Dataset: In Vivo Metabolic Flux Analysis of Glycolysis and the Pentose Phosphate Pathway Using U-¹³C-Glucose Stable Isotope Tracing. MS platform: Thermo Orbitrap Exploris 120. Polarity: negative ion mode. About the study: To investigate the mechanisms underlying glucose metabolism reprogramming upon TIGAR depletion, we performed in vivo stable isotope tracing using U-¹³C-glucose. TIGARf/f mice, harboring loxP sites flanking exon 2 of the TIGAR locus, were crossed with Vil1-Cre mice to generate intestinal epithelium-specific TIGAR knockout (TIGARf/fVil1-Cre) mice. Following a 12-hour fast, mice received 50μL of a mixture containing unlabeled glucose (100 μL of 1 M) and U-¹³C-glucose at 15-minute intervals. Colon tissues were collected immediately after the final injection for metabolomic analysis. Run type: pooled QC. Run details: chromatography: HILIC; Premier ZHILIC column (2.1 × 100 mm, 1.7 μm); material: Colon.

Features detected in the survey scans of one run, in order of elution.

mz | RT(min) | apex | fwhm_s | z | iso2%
134.8947 | 0.36 | 1.4e6 | 3 | - | -
678.4849 | 0.36 | 1.0e6 | 3 | - | -
680.5005 | 0.36 | 9.0e5 | 2 | - | -
606.9551 | 0.36 | 8.4e5 | 3 | - | -
812.5449 | 0.36 | 7.8e5 | 2 | - | -
381.3373 | 0.37 | 1.6e6 | 2 | - | -
838.5599 | 0.37 | 1.6e6 | 8 | 1 | -
790.5600 | 0.37 | 1.6e6 | 6 | - | -
815.5638 | 0.37 | 1.5e6 | 3 | - | -
723.5160 | 0.37 | 1.3e6 | 3 | - | -
325.2748 | 0.37 | 1.1e6 | 4 | - | -
446.3308 | 0.37 | 7.8e5 | 1 | - | -
657.5039 | 0.37 | 7.6e5 | 2 | - | -
353.3059 | 0.37 | 7.5e5 | 2 | - | -
773.5323 | 0.37 | 2.0e6 | 2 | 1 | -
702.4849 | 0.37 | 1.7e6 | 2 | - | -
339.2903 | 0.37 | 1.5e6 | 1 | - | -
229.1961 | 0.37 | 1.5e6 | 4 | - | -
745.5022 | 0.37 | 1.4e6 | 3 | - | -
764.5234 | 0.37 | 1.4e6 | 3 | - | -
267.1138 | 0.37 | 1.2e6 | 2 | - | -
409.2358 | 0.37 | 9.6e5 | 2 | - | -
75.8083 | 0.37 | 6.9e5 | 2 | - | -
379.3218 | 0.37 | 6.8e5 | 2 | - | -
385.2358 | 0.37 | 6.1e5 | 1 | - | -
335.1106 | 0.38 | 1.8e6 | 2 | - | -
293.2485 | 0.38 | 1.5e6 | 4 | - | -
155.0269 | 0.38 | 1.5e6 | 1 | - | -
791.5634 | 0.38 | 1.4e6 | 4 | - | -
70.3125 | 0.38 | 1.1e6 | 3 | - | -
738.5076 | 0.38 | 1.0e6 | 3 | - | -
788.5240 | 0.38 | 9.3e5 | 2 | - | -
418.2996 | 0.38 | 7.2e5 | 2 | - | -
766.5388 | 0.38 | 6.9e5 | 2 | - | -
269.7544 | 0.38 | 5.8e5 | 3 | - | -
191.1805 | 0.38 | 1.4e6 | 3 | - | -
762.5076 | 0.38 | 1.4e6 | 4 | - | -
249.1496 | 0.38 | 1.3e6 | 2 | - | -
788.5448 | 0.38 | 1.1e6 | 4 | - | -
157.0239 | 0.38 | 8.5e5 | 1 | - | -
